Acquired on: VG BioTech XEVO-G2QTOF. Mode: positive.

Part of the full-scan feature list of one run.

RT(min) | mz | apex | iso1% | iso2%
0.82 | 1136.454 | 4.1e2 | 52 | -
0.83 | 1050.493 | 1.2e3 | - | -
0.83 | 1218.419 | 1.1e3 | 52 | 47
0.83 | 1298.401 | 6.0e2 | - | -
0.83 | 924.537 | 5.1e2 | 74 | 30
0.83 | 1470.304 | 5.0e2 | - | -
0.83 | 1388.323 | 4.6e2 | 76 | 85
0.83 | 714.668 | 3.8e2 | - | -
0.83 | 966.520 | 1.0e3 | 65 | 74
0.83 | 1050.483 | 1.0e3 | 71 | -
0.83 | 1048.517 | 9.9e2 | - | -
0.83 | 882.572 | 9.0e2 | - | -
0.83 | 1054.460 | 9.0e2 | - | -
0.83 | 1138.417 | 7.8e2 | - | -
0.83 | 1092.460 | 6.5e2 | 84 | 81
0.83 | 1008.498 | 5.0e2 | 95 | -
0.83 | 963.519 | 4.9e2 | - | -
0.83 | 1260.384 | 4.6e2 | 103 | 67
0.83 | 1466.303 | 4.5e2 | - | -
0.83 | 1468.270 | 4.0e2 | - | -
0.83 | 123.927 | 4.0e2 | - | -
0.83 | 886.533 | 7.4e2 | 23 | 64
0.83 | 293.848 | 6.8e2 | - | -
0.83 | 1176.424 | 5.5e2 | 84 | 77
0.83 | 1472.291 | 4.7e2 | - | -
0.83 | 921.537 | 4.6e2 | - | -
0.83 | 802.566 | 9.9e2 | - | -
0.83 | 1220.391 | 7.9e2 | 39 | 80
0.83 | 293.852 | 6.5e2 | - | -
0.83 | 1135.445 | 6.1e2 | - | -
0.83 | 1008.517 | 6.0e2 | - | -
0.83 | 1136.406 | 5.7e2 | 91 | -
0.83 | 1009.494 | 5.7e2 | - | -
0.83 | 886.516 | 4.8e2 | - | -
0.83 | 1303.361 | 4.6e2 | - | -
0.83 | 1308.336 | 4.5e2 | - | -
0.83 | 1261.369 | 4.2e2 | - | -
0.83 | 970.497 | 9.6e2 | - | -
0.83 | 886.548 | 8.6e2 | - | -
0.83 | 1052.461 | 8.2e2 | 65 | -
0.83 | 298.802 | 7.5e2 | - | -
0.83 | 1178.401 | 4.6e2 | 67 | -
0.83 | 720.614 | 4.4e2 | - | -
0.84 | 923.531 | 4.8e2 | - | -
0.84 | 517.803 | 3.9e2 | - | -
0.84 | 466.726 | 8.0e2 | - | -
0.84 | 550.690 | 7.7e2 | - | -
0.84 | 968.488 | 7.6e2 | - | -
0.84 | 800.597 | 3.9e2 | - | -
0.84 | 800.568 | 7.3e2 | - | -
0.84 | 265.924 | 6.2e2 | - | -
0.84 | 601.767 | 4.0e2 | - | -
0.84 | 534.697 | 6.6e2 | - | -
0.84 | 349.883 | 5.2e2 | - | -
0.84 | 718.593 | 4.0e2 | - | -
0.84 | 331.874 | 1.1e3 | - | -
0.84 | 532.705 | 8.3e2 | - | -
0.84 | 448.743 | 5.4e2 | - | -
0.84 | 221.022 | 5.3e2 | - | -
0.84 | 183.960 | 4.6e2 | - | -
0.84 | 499.795 | 3.7e2 | - | -
0.85 | 282.817 | 1.0e3 | - | -
0.85 | 224.986 | 4.5e2 | - | -
0.85 | 165.967 | 1.0e3 | - | -
0.85 | 208.971 | 8.0e2 | - | -
0.85 | 410.982 | 5.1e2 | - | -
0.85 | 211.084 | 7.3e2 | - | -
0.85 | 195.978 | 4.8e2 | - | -
0.85 | 421.786 | 4.7e2 | - | -
0.85 | 261.928 | 9.8e2 | - | -
0.85 | 221.026 | 7.6e2 | - | -
0.85 | 114.893 | 7.2e2 | - | -
0.85 | 388.727 | 5.1e2 | - | -
0.85 | 335.863 | 4.4e2 | - | -
0.85 | 321.845 | 4.2e2 | - | -
0.85 | 382.085 | 9.2e2 | - | -
0.85 | 397.857 | 8.6e2 | - | -
0.85 | 286.779 | 8.0e2 | - | -
0.85 | 421.795 | 5.4e2 | - | -
0.86 | 175.119 | 8.4e2 | - | -
0.86 | 296.066 | 6.6e2 | - | -
0.86 | 167.023 | 4.0e2 | - | -
0.86 | 350.770 | 7.2e2 | - | -
0.86 | 383.841 | 5.9e2 | - | -
0.86 | 336.947 | 4.9e2 | - | -
0.86 | 622.619 | 4.6e2 | - | -
0.86 | 342.105 | 4.3e2 | - | -
0.86 | 88.040 | 3.8e2 | - | -
0.86 | 286.140 | 9.6e2 | - | -
0.86 | 116.034 | 5.4e2 | - | -
0.86 | 620.619 | 4.5e2 | - | -
0.86 | 220.030 | 4.1e2 | - | -
0.86 | 373.027 | 8.1e2 | 21 | -
0.86 | 486.692 | 6.5e2 | - | -
0.86 | 394.984 | 4.4e2 | - | -
0.86 | 106.049 | 4.4e2 | - | -
0.86 | 446.748 | 3.9e2 | - | -
0.86 | 298.992 | 9.6e2 | - | -
0.87 | 120.066 | 6.3e2 | - | -
0.87 | 336.951 | 5.7e2 | - | -
0.87 | 329.005 | 4.3e2 | - | -
0.87 | 221.039 | 4.2e2 | - | -
0.87 | 181.071 | 9.4e2 | - | -
0.87 | 131.035 | 4.4e2 | - | -
0.87 | 132.064 | 3.8e2 | - | -
0.87 | 335.073 | 8.4e2 | - | -
0.87 | 81.034 | 5.2e2 | - | -
0.88 | 490.171 | 4.6e2 | - | -
0.89 | 357.247 | 4.0e2 | - | -
0.89 | 357.031 | 3.8e2 | - | -
0.89 | 285.011 | 4.9e2 | - | -
0.89 | 472.820 | 4.6e2 | - | -
0.89 | 159.076 | 5.0e2 | - | -
0.89 | 290.966 | 4.6e2 | - | -
0.90 | 143.082 | 5.8e2 | - | -
0.90 | 149.043 | 4.4e2 | - | -
0.90 | 118.086 | 1.0e3 | - | -
0.90 | 204.087 | 1.0e3 | - | -
0.90 | 259.904 | 5.8e2 | - | -
0.90 | 305.972 | 5.3e2 | - | -
0.90 | 140.996 | 5.7e2 | - | -
0.90 | 141.961 | 4.4e2 | - | -
0.90 | 305.966 | 3.9e2 | - | -
0.90 | 158.961 | 3.8e2 | - | -
0.91 | 564.215 | 5.8e2 | - | -
0.91 | 259.900 | 4.8e2 | - | -
0.91 | 513.126 | 4.1e2 | - | -
0.91 | 173.021 | 8.6e2 | - | -
0.91 | 140.994 | 7.9e2 | - | -
0.91 | 128.951 | 5.5e2 | - | -
0.91 | 331.953 | 4.3e2 | - | -
0.91 | 241.892 | 4.0e2 | - | -
0.91 | 368.040 | 3.7e2 | - | -
0.91 | 470.069 | 4.5e2 | - | -
0.91 | 210.922 | 4.2e2 | - | -
0.92 | 114.972 | 4.1e2 | - | -
0.92 | 293.060 | 3.9e2 | - | -
0.92 | 114.971 | 4.6e2 | - | -
0.92 | 274.934 | 3.8e2 | - | -
0.92 | 130.966 | 8.8e2 | - | -
0.92 | 149.066 | 5.0e2 | - | -
0.92 | 255.108 | 4.7e2 | - | -
0.92 | 495.009 | 4.1e2 | - | -
0.92 | 457.116 | 4.0e2 | - | -
0.92 | 354.088 | 3.9e2 | - | -
0.92 | 369.902 | 3.8e2 | - | -
0.92 | 204.084 | 6.4e2 | - | -
0.92 | 429.933 | 5.8e2 | - | -
0.92 | 335.978 | 4.7e2 | - | -
0.92 | 517.000 | 4.7e2 | - | -
0.92 | 231.026 | 4.1e2 | - | -
0.93 | 123.065 | 3.8e2 | - | -
0.93 | 591.982 | 3.8e2 | - | -
0.93 | 495.015 | 9.9e2 | - | -
0.93 | 306.002 | 7.5e2 | - | -
0.93 | 111.044 | 1.1e3 | - | -
0.93 | 458.185 | 9.8e2 | - | -
0.93 | 384.086 | 5.2e2 | - | -
0.93 | 456.115 | 4.8e2 | - | -
0.93 | 263.017 | 9.1e2 | - | -
0.93 | 494.008 | 6.1e2 | - | -
0.93 | 476.158 | 6.1e2 | - | -
0.93 | 186.075 | 4.8e2 | - | -
0.93 | 592.988 | 4.0e2 | - | -
0.93 | 204.087 | 1.1e3 | - | -
0.93 | 836.120 | 8.1e2 | - | -
0.93 | 153.076 | 5.5e2 | - | -
0.94 | 139.038 | 1.1e3 | - | -
0.94 | 225.016 | 9.5e2 | - | -
0.94 | 476.165 | 6.7e2 | - | -
0.94 | 95.048 | 3.8e2 | - | -
0.94 | 124.039 | 9.6e2 | - | -
0.94 | 306.010 | 5.3e2 | - | -
0.94 | 441.093 | 4.3e2 | - | -
0.94 | 286.091 | 6.4e2 | - | -
0.94 | 128.041 | 5.9e2 | - | -
0.94 | 70.066 | 4.6e2 | - | -
0.94 | 175.109 | 4.1e2 | - | -
0.94 | 109.028 | 1.1e3 | - | -
0.94 | 147.065 | 9.4e2 | - | -
0.94 | 174.112 | 5.9e2 | - | -
0.94 | 361.132 | 5.2e2 | - | -
0.94 | 326.115 | 5.0e2 | - | -
0.94 | 541.644 | 4.6e2 | 63 | -
0.94 | 307.105 | 4.3e2 | - | -
0.94 | 523.180 | 9.6e2 | - | -
0.94 | 99.044 | 7.0e2 | - | -
0.94 | 351.067 | 6.8e2 | - | -
0.94 | 783.226 | 5.4e2 | - | -
0.94 | 365.109 | 4.1e2 | - | -
0.94 | 348.071 | 3.9e2 | - | -
0.95 | 247.104 | 9.3e2 | - | -
0.95 | 441.100 | 8.3e2 | - | -
0.95 | 414.045 | 9.8e2 | 20 | -
0.95 | 263.095 | 7.4e2 | - | -
0.95 | 326.121 | 4.6e2 | - | -
0.95 | 494.015 | 4.3e2 | - | -
0.95 | 245.083 | 9.3e2 | - | -
0.95 | 836.134 | 8.0e2 | - | -
0.95 | 384.083 | 7.4e2 | - | -
